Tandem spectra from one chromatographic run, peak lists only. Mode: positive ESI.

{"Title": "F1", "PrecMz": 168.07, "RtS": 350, "msms": {"111.913": 4,"125.939": 100,"140.002": 9,"149.969": 53,"150.976": 3}}

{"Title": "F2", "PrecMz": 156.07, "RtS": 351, "msms": {"85.942": 6,"95.896": 4,"109.982": 9,"113.969": 100,"124.024": 6,"128.018": 23,"138.004": 36,"139.060": 4}}

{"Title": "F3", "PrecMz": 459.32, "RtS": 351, "msms": {"355.277": 4,"398.123": 9,"405.198": 4,"413.037": 8,"414.168": 7,"415.131": 12,"416.169": 13,"423.131": 20,"424.045": 11,"441.044": 100,"442.106": 55,"443.247": 4}}

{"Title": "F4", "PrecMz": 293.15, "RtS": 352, "msms": {"128.030": 12,"135.000": 6,"154.077": 6,"204.088": 4,"230.164": 7,"231.120": 7,"233.133": 7,"234.113": 5,"247.109": 15,"248.158": 4,"249.016": 8,"251.199": 3,"256.970": 7,"263.111": 35,"265.084": 15,"274.098": 14,"275.075": 100,"276.097": 17}}

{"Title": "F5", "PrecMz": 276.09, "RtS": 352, "msms": {"202.236": 7,"214.122": 7,"215.186": 5,"216.080": 11,"217.114": 4,"229.117": 4,"230.088": 23,"231.148": 12,"232.094": 11,"233.170": 4,"234.101": 8,"240.101": 5,"244.247": 4,"247.026": 4,"248.151": 11,"257.070": 9,"258.152": 100,"259.107": 20}}

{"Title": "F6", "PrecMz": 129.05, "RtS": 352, "msms": {"82.952": 97,"85.886": 8,"86.912": 36,"87.925": 19,"96.969": 12,"100.879": 17,"101.979": 30,"110.889": 100,"111.918": 57}}

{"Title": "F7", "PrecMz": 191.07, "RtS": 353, "msms": {"95.099": 5,"108.943": 10,"117.048": 5,"131.042": 10,"135.965": 7,"145.050": 40,"145.991": 8,"146.939": 13,"148.004": 19,"148.990": 44,"149.904": 34,"158.152": 7,"162.979": 46,"167.969": 6,"169.985": 6,"172.978": 100,"175.993": 10,"191.067": 76}}

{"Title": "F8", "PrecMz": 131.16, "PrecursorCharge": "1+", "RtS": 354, "msms": {"57.928": 15,"73.888": 100,"74.965": 90}}

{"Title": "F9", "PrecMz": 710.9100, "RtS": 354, "msms": {"493.923": 8,"508.135": 8,"511.056": 8,"629.037": 5,"630.178": 5,"648.170": 14,"648.984": 15,"658.275": 8,"664.165": 8,"665.173": 7,"666.365": 13,"667.034": 12,"674.108": 32,"675.003": 12,"679.558": 6,"692.051": 100,"693.084": 70,"694.296": 6}}

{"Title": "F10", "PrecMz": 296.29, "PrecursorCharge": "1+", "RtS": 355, "msms": {"130.026": 100,"131.085": 83,"163.983": 6,"236.003": 5,"236.894": 4,"250.072": 5,"252.133": 7,"260.052": 6,"268.028": 3,"278.055": 43,"279.079": 15}}

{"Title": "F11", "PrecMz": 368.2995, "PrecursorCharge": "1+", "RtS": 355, "msms": {"130.062": 100,"304.013": 3,"306.010": 5,"322.151": 5,"323.190": 4,"324.057": 6,"325.183": 5,"332.049": 7,"332.951": 6,"349.203": 3,"350.067": 63,"351.100": 20}}

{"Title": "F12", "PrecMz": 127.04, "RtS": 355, "msms": {"66.965": 8,"81.061": 7,"83.900": 8,"84.943": 13,"94.969": 27,"96.909": 6,"98.085": 6,"99.007": 5,"108.898": 100}}

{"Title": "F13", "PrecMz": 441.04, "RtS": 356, "msms": {"378.235": 4,"379.142": 6,"381.232": 5,"394.087": 9,"395.126": 9,"396.147": 12,"397.212": 14,"404.226": 10,"405.111": 12,"405.882": 5,"422.148": 61,"423.025": 100,"424.137": 12,"431.802": 4}}

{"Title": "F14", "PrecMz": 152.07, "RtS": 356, "msms": {"109.945": 100,"110.973": 17,"123.995": 14,"133.983": 29}}

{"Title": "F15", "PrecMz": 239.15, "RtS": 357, "msms": {"88.951": 36,"133.022": 100,"151.078": 10,"177.025": 20,"181.046": 4,"193.109": 9,"195.101": 14,"197.099": 13,"206.999": 8,"211.018": 11,"221.002": 51,"221.998": 5}}

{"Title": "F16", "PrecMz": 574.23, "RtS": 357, "msms": {"494.252": 100,"528.094": 5,"529.223": 4,"538.145": 8,"539.079": 5,"543.049": 14,"556.153": 36,"557.015": 16}}

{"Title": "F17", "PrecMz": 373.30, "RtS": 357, "msms": {"130.156": 11,"268.117": 4,"284.151": 5,"311.135": 7,"312.109": 5,"313.112": 5,"314.134": 7,"327.012": 15,"328.065": 9,"329.094": 9,"330.094": 11,"336.949": 10,"337.953": 8,"342.271": 4,"355.034": 100,"356.070": 47,"357.113": 5,"364.791": 4}}

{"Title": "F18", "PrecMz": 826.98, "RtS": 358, "msms": {"295.149": 17,"299.211": 17,"433.440": 21,"436.400": 12,"482.317": 12,"532.776": 23,"608.303": 18,"617.201": 27,"676.250": 23,"746.447": 12,"755.065": 30,"764.424": 22,"773.850": 19,"781.237": 21,"791.078": 56,"799.198": 14,"808.086": 51,"809.159": 100}}

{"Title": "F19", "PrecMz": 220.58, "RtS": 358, "msms": {"115.960": 45,"139.009": 59,"153.021": 21,"160.004": 18,"161.025": 36,"164.131": 21,"174.013": 28,"175.072": 36,"176.150": 21,"177.062": 39,"178.019": 86,"179.070": 50,"188.058": 20,"188.981": 18,"192.120": 58,"193.057": 64,"202.040": 98,"203.009": 100}}

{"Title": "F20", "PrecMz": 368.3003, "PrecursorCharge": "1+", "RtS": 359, "msms": {"130.078": 24,"131.032": 17,"277.015": 4,"305.235": 3,"307.088": 4,"308.203": 3,"309.102": 5,"323.032": 13,"324.209": 7,"325.079": 15,"326.072": 4,"332.998": 10,"334.043": 7,"337.258": 9,"341.099": 5,"351.040": 100,"352.083": 39,"353.180": 3}}

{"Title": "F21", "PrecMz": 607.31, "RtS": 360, "msms": {"460.005": 5,"535.262": 5,"545.287": 12,"559.964": 5,"561.001": 13,"563.107": 30,"564.469": 5,"565.265": 6,"565.989": 5,"570.908": 17,"571.481": 5,"572.013": 13,"575.105": 5,"588.487": 5,"589.187": 100,"590.263": 39,"591.240": 6,"598.690": 6}}

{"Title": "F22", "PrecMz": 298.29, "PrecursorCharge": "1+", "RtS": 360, "msms": {"130.023": 78,"131.048": 91,"135.990": 20,"163.024": 4,"224.188": 9,"238.135": 6,"239.163": 4,"252.112": 12,"253.090": 12,"254.129": 14,"256.048": 6,"262.193": 8,"263.179": 5,"266.104": 4,"270.015": 6,"280.100": 100,"281.071": 38,"288.912": 5}}

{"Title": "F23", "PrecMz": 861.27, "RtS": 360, "msms": {"326.271": 8,"335.315": 10,"352.329": 7,"496.185": 8,"497.085": 11,"544.808": 10,"582.183": 7,"603.928": 8,"703.166": 9,"707.914": 7,"744.883": 9,"771.732": 9,"780.709": 11,"814.985": 8,"817.247": 7,"842.410": 14,"843.093": 100,"844.232": 9}}

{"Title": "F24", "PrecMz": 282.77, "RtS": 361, "msms": {"195.185": 8,"222.089": 14,"223.132": 12,"236.066": 13,"237.079": 11,"238.108": 17,"239.134": 14,"239.994": 6,"241.139": 9,"246.132": 11,"247.149": 7,"248.080": 6,"250.057": 6,"254.165": 10,"255.194": 9,"264.096": 90,"265.101": 100,"266.144": 9}}

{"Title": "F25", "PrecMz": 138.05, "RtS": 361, "msms": {"81.990": 13,"84.117": 4,"93.946": 3,"95.932": 100,"97.031": 8,"107.933": 5,"108.900": 4,"109.910": 79,"111.015": 19,"120.087": 20,"120.895": 7}}

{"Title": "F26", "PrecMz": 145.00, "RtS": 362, "msms": {"69.023": 6,"71.033": 6,"73.052": 6,"84.000": 6,"87.960": 20,"96.928": 9,"98.078": 7,"98.900": 25,"103.000": 39,"103.859": 11,"112.951": 9,"115.021": 7,"115.963": 6,"116.983": 11,"117.910": 9,"126.058": 13,"126.988": 100,"128.046": 11}}

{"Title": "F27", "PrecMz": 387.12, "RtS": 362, "msms": {"207.889": 3,"304.828": 3,"307.131": 3,"309.302": 4,"323.089": 4,"324.811": 4,"327.108": 7,"333.010": 4,"340.953": 22,"343.047": 15,"343.977": 4,"351.037": 15,"359.068": 10,"369.051": 100,"370.080": 29,"378.023": 10,"379.073": 5}}

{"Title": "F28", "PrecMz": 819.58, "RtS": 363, "msms": {"332.987": 10,"505.113": 14,"543.178": 10,"573.668": 18,"651.400": 16,"652.304": 9,"687.405": 11,"714.095": 7,"728.964": 12,"739.145": 8,"757.401": 8,"775.265": 27,"777.493": 9,"783.729": 37,"788.281": 10,"801.070": 100,"801.992": 35,"804.594": 36}}

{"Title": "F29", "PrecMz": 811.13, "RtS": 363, "msms": {"396.714": 11,"579.543": 13,"621.292": 10,"639.392": 11,"678.401": 12,"680.968": 21,"694.989": 12,"714.966": 16,"723.134": 9,"728.514": 10,"739.267": 27,"748.229": 19,"749.464": 11,"754.629": 14,"757.357": 12,"775.321": 65,"792.358": 50,"793.185": 100}}

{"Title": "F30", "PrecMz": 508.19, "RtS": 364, "msms": {"428.223": 5,"444.115": 4,"446.123": 5,"447.370": 3,"454.427": 4,"462.189": 7,"463.252": 3,"464.203": 8,"472.249": 7,"473.141": 7,"489.117": 8,"490.095": 100,"490.824": 10,"491.332": 17,"495.413": 3,"499.369": 4}}

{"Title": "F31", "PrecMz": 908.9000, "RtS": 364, "msms": {"497.166": 15,"529.948": 13,"531.947": 14,"545.396": 11,"567.179": 22,"575.254": 18,"591.452": 11,"600.991": 19,"622.973": 11,"647.217": 33,"721.149": 12,"801.100": 20,"827.825": 19,"829.334": 15,"854.152": 14,"872.174": 23,"889.966": 100,"891.240": 26}}

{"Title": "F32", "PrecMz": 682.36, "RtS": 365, "msms": {"489.654": 7,"496.191": 7,"532.004": 8,"599.961": 7,"602.101": 14,"610.135": 9,"619.493": 7,"620.390": 15,"628.850": 27,"637.174": 7,"638.369": 13,"639.111": 11,"646.317": 29,"647.208": 33,"652.337": 6,"653.889": 7,"664.115": 100,"665.251": 46}}

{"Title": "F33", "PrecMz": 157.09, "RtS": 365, "msms": {"74.974": 7,"83.044": 6,"87.079": 6,"96.986": 24,"99.042": 4,"100.978": 3,"110.932": 18,"113.037": 3,"113.972": 11,"114.945": 39,"124.903": 44,"127.073": 8,"129.011": 22,"138.950": 100,"141.942": 3}}

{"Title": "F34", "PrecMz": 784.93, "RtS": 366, "msms": {"290.177": 11,"482.137": 14,"603.047": 13,"715.379": 9,"719.193": 13,"722.018": 16,"722.981": 27,"729.307": 9,"731.003": 9,"738.199": 12,"739.332": 11,"740.622": 46,"745.743": 9,"748.466": 29,"749.092": 23,"766.142": 95,"767.128": 100,"767.994": 18}}

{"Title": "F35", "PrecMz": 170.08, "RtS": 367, "msms": {"82.029": 9,"111.010": 8,"113.951": 4,"123.923": 10,"126.041": 4,"127.962": 79,"138.018": 7,"142.000": 19,"152.004": 100,"152.932": 6}}

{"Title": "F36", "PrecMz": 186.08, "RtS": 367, "msms": {"112.917": 3,"114.013": 5,"116.008": 3,"122.096": 3,"125.983": 22,"127.081": 4,"127.864": 4,"138.104": 9,"140.013": 12,"141.870": 12,"143.992": 39,"154.009": 7,"156.171": 5,"158.143": 15,"168.007": 100,"168.946": 9}}

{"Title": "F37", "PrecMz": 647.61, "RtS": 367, "msms": {"478.574": 7,"532.294": 5,"583.014": 9,"585.075": 9,"586.155": 6,"594.164": 6,"600.940": 8,"603.271": 5,"604.161": 13,"611.299": 6,"611.953": 16,"615.288": 5,"617.513": 5,"625.122": 10,"629.092": 100,"630.138": 56,"631.047": 7,"637.523": 7}}

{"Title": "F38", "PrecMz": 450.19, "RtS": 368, "msms": {"363.206": 4,"370.176": 4,"378.143": 4,"387.235": 4,"388.116": 10,"389.272": 5,"390.344": 4,"404.115": 9,"405.162": 5,"406.200": 22,"407.055": 6,"414.101": 8,"414.992": 16,"418.084": 8,"431.227": 14,"432.195": 100,"433.076": 35,"441.469": 4}}

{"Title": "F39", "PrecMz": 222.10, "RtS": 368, "msms": {"87.929": 26,"116.025": 4,"129.979": 14,"146.962": 3,"147.984": 100,"157.996": 3,"161.972": 5,"179.888": 8,"203.037": 4,"204.026": 27}}

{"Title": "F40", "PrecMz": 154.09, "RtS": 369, "msms": {"80.918": 7,"86.004": 4,"94.917": 11,"97.948": 3,"107.937": 4,"108.910": 4,"111.937": 100,"112.882": 5,"121.951": 6,"125.951": 31,"135.969": 45,"136.937": 4}}

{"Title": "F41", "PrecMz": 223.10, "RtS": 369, "msms": {"87.939": 31,"89.009": 4,"115.984": 3,"129.978": 15,"146.909": 4,"147.956": 100,"149.028": 19,"161.915": 4,"162.954": 4,"179.953": 6,"180.963": 4,"204.085": 26,"205.011": 18}}

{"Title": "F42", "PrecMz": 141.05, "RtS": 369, "msms": {"80.868": 9,"94.942": 13,"97.014": 4,"97.917": 6,"98.910": 20,"108.895": 52,"113.041": 17,"122.952": 100,"123.967": 7}}

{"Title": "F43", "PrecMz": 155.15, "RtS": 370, "msms": {"72.945": 100,"95.022": 5,"108.931": 10,"110.954": 4,"112.928": 11,"113.911": 4,"122.987": 5,"126.975": 11,"136.964": 30}}

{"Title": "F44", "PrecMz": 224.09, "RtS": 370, "msms": {"87.951": 49,"88.912": 8,"115.991": 8,"129.961": 20,"131.037": 6,"132.010": 10,"147.964": 87,"149.019": 48,"149.930": 100,"162.923": 6,"163.986": 13,"177.026": 6,"178.091": 11,"180.160": 7,"181.043": 7,"182.059": 13,"205.063": 35,"206.007": 76}}

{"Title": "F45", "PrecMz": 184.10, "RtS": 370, "msms": {"102.059": 5,"110.991": 3,"112.073": 4,"114.042": 3,"123.888": 24,"125.032": 8,"125.951": 3,"138.014": 15,"138.829": 5,"140.146": 8,"142.016": 100,"142.916": 6,"152.016": 12,"155.049": 3,"156.055": 23,"165.941": 59,"167.015": 9}}

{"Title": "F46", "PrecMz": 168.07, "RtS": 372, "msms": {"125.972": 100,"140.022": 7,"149.956": 52}}

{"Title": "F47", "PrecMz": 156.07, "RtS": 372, "msms": {"72.942": 53,"73.905": 4,"109.952": 5,"113.981": 100,"123.947": 4,"128.008": 24,"137.937": 31}}

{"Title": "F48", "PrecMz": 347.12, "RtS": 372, "msms": {"258.185": 8,"274.032": 6,"285.165": 14,"287.123": 16,"288.093": 7,"301.180": 21,"302.082": 14,"303.085": 28,"304.202": 14,"311.239": 12,"312.005": 6,"315.248": 7,"316.212": 7,"319.176": 6,"328.177": 15,"329.081": 100,"330.061": 40,"337.763": 9}}

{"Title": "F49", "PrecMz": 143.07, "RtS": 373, "msms": {"73.026": 3,"82.942": 13,"85.934": 13,"96.952": 26,"99.007": 4,"100.894": 17,"101.935": 10,"110.956": 100,"114.932": 15,"124.985": 96}}

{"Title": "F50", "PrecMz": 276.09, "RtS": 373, "msms": {"190.195": 10,"202.096": 9,"204.081": 8,"216.021": 14,"217.130": 11,"220.026": 9,"230.010": 22,"231.152": 10,"232.176": 26,"234.071": 18,"240.118": 7,"244.274": 6,"248.234": 22,"257.073": 15,"258.116": 100,"259.021": 18,"266.891": 6,"276.088": 62}}

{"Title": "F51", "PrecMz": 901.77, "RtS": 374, "msms": {"433.175": 19,"458.245": 9,"506.898": 10,"527.487": 17,"531.306": 9,"534.170": 9,"566.856": 15,"583.381": 15,"650.410": 15,"665.284": 8,"693.263": 12,"701.053": 13,"754.496": 11,"829.178": 18,"857.370": 9,"864.874": 13,"883.214": 100,"883.958": 23}}

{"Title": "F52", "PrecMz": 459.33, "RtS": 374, "msms": {"238.009": 4,"369.418": 5,"379.129": 3,"395.256": 6,"397.130": 7,"398.195": 6,"413.002": 9,"414.030": 7,"415.165": 13,"416.256": 7,"417.367": 5,"423.044": 18,"423.766": 6,"424.296": 6,"427.272": 4,"441.057": 100,"442.123": 55}}

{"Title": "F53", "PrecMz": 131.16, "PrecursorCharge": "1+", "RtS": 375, "msms": {"56.898": 16,"57.902": 12,"73.943": 100,"74.944": 90,"84.926": 5,"90.028": 11,"113.945": 10}}

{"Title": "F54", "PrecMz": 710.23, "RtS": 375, "msms": {"307.154": 10,"364.107": 9,"476.279": 11,"485.000": 10,"593.230": 10,"607.903": 14,"621.865": 9,"624.299": 10,"628.322": 8,"638.093": 8,"656.745": 11,"664.099": 12,"665.446": 9,"666.065": 29,"674.152": 25,"692.045": 100,"692.862": 48,"695.549": 18}}

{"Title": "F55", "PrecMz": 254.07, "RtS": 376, "msms": {"101.960": 60,"129.931": 6,"148.050": 10,"162.117": 7,"170.179": 7,"179.116": 9,"179.955": 30,"194.147": 8,"206.981": 10,"208.153": 22,"209.103": 12,"210.114": 15,"212.089": 10,"218.111": 10,"226.165": 9,"235.134": 42,"236.066": 100,"237.107": 12}}

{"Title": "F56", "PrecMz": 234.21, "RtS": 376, "msms": {"156.029": 9,"174.063": 100,"187.985": 4,"192.012": 9,"206.151": 4,"216.044": 16,"216.979": 3}}

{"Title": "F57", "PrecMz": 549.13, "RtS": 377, "msms": {"420.293": 7,"469.174": 7,"486.004": 8,"487.247": 13,"495.168": 9,"502.200": 7,"503.371": 11,"504.252": 7,"505.209": 30,"512.003": 20,"512.770": 12,"513.335": 19,"514.024": 9,"520.275": 5,"530.182": 74,"531.029": 100,"532.114": 33,"539.502": 11}}

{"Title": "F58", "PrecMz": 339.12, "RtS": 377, "msms": {"204.950": 3,"275.155": 4,"276.211": 5,"276.988": 6,"278.137": 5,"279.101": 6,"280.124": 5,"293.094": 17,"294.095": 8,"295.153": 18,"296.967": 3,"303.040": 10,"304.149": 3,"307.187": 9,"311.091": 6,"320.083": 15,"321.120": 100,"322.084": 22}}

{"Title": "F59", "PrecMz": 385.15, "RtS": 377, "msms": {"285.258": 3,"321.057": 7,"322.111": 5,"323.250": 5,"325.238": 5,"339.053": 15,"340.101": 7,"341.135": 12,"342.082": 4,"349.097": 18,"352.988": 4,"357.010": 4,"366.023": 3,"367.097": 100,"368.095": 23,"376.436": 5}}

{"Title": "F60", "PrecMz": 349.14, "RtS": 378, "msms": {"259.197": 3,"286.253": 5,"287.123": 8,"288.066": 9,"302.098": 4,"303.047": 15,"304.145": 16,"305.098": 12,"306.074": 4,"312.114": 5,"313.103": 7,"317.040": 6,"318.171": 4,"321.305": 6,"330.217": 34,"331.099": 100,"332.088": 32,"340.161": 9}}

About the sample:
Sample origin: Ircinia campana
Instrument: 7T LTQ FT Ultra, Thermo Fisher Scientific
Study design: Dissolved organic matter in reef seawater was profiled to test how sponge metabolism changes its composition. Seawater entering (inhalant) and exiting (exhalent) two Caribbean sponge species was compared with off reef seawater.
Setting: near-shore hard bottom reef
Material: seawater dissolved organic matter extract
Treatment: exhalent seawater
Method: reverse phase LC, positive ESI, FT-ICR
Dataset: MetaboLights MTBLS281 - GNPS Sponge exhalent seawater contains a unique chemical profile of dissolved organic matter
